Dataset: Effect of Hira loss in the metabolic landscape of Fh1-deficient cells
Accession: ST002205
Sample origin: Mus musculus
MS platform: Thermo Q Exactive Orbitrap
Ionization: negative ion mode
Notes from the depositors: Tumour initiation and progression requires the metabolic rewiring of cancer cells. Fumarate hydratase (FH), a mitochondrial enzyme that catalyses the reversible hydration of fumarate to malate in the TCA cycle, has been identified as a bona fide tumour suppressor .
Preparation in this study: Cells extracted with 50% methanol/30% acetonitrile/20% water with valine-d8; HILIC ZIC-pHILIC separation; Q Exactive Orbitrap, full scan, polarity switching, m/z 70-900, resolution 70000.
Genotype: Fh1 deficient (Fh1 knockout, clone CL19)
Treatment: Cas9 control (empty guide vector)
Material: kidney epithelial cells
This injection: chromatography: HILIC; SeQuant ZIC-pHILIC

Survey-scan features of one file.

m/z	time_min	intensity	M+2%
239.093	1.56	7.6e5	-
225.077	1.56	5.7e5	-
224.093	1.56	5.0e5	-
254.104	1.56	3.6e5	-
252.136	1.56	3.0e5	-
194.119	1.56	2.7e5	-
241.145	1.56	2.6e5	-
344.151	1.56	2.2e5	-
211.098	1.56	2.1e5	-
241.109	1.56	2.0e5	-
182.010	1.56	1.6e5	-
205.051	1.56	1.5e5	-
243.124	1.56	1.5e5	-
181.088	1.56	1.5e5	-
201.114	1.56	1.4e5	-
225.114	1.56	1.3e5	-
325.167	1.56	1.3e5	-
301.130	1.56	1.2e5	-
285.135	1.56	1.2e5	-
257.140	1.56	1.2e5	-
125.097	1.56	1.1e5	-
258.114	1.56	9.2e4	-
173.119	1.56	8.2e4	-
277.109	1.56	8.1e4	-
343.139	1.56	8.1e4	-
280.120	1.56	7.8e4	-
167.072	1.56	7.5e4	-
243.088	1.58	8.7e5	-
241.072	1.58	8.4e5	-
213.078	1.58	7.7e5	-
160.044	1.58	6.8e5	-
170.083	1.58	6.5e5	-
227.093	1.58	6.1e5	-
231.136	1.58	5.5e5	-
215.093	1.58	5.2e5	-
226.109	1.58	4.9e5	-
211.062	1.58	4.7e5	-
214.072	1.58	4.2e5	-
181.062	1.58	4.1e5	-
210.077	1.58	3.4e5	-
231.088	1.58	3.2e5	-
579.335	1.58	2.8e5	-
155.035	1.58	2.6e5	-
299.114	1.58	2.4e5	-
187.098	1.58	2.4e5	-
355.141	1.58	2.3e5	-
242.104	1.58	2.2e5	-
192.051	1.58	2.2e5	-
271.083	1.58	2.0e5	-
197.082	1.58	1.9e5	-
229.109	1.58	1.9e5	-
312.146	1.58	1.7e5	-
270.099	1.58	1.7e5	-
283.120	1.58	1.7e5	-
196.098	1.58	1.7e5	-
132.868	1.58	1.7e5	-
257.067	1.58	1.5e5	-
436.166	1.58	1.4e5	-
111.045	1.58	1.4e5	-
198.078	1.58	1.3e5	-
268.120	1.58	1.3e5	-
186.077	1.58	1.3e5	-
167.054	1.58	1.2e5	-
141.056	1.58	1.2e5	-
173.082	1.58	1.2e5	-
227.990	1.58	1.1e5	-
185.046	1.60	7.9e5	-
240.088	1.60	7.5e5	-
201.077	1.60	7.5e5	-
156.067	1.60	6.7e5	-
244.120	1.60	6.6e5	-
253.087	1.60	5.3e5	-
306.077	1.60	4.4e5	-
138.086	1.60	4.4e5	-
153.072	1.60	4.3e5	-
199.098	1.60	3.3e5	-
366.167	1.60	3.0e5	-
259.083	1.60	2.7e5	-
142.051	1.60	2.6e5	-
257.104	1.60	2.6e5	-
258.146	1.60	2.5e5	-
327.109	1.60	2.4e5	-
313.130	1.60	2.2e5	-
158.083	1.60	2.2e5	-
271.120	1.60	1.9e5	-
245.104	1.60	1.8e5	-
145.051	1.60	1.8e5	-
272.115	1.60	1.7e5	-
324.146	1.60	1.6e5	-
111.009	1.60	1.6e5	-
196.062	1.60	1.4e5	-
170.046	1.60	1.3e5	-
285.099	1.60	1.2e5	-
133.014	1.60	8.2e4	-
295.083	1.60	7.3e4	-
313.094	1.60	6.8e4	-
96.970	1.62	9.4e5	-
140.096	1.62	8.2e5	-
187.061	1.62	6.7e5	-
217.120	1.62	4.5e5	-
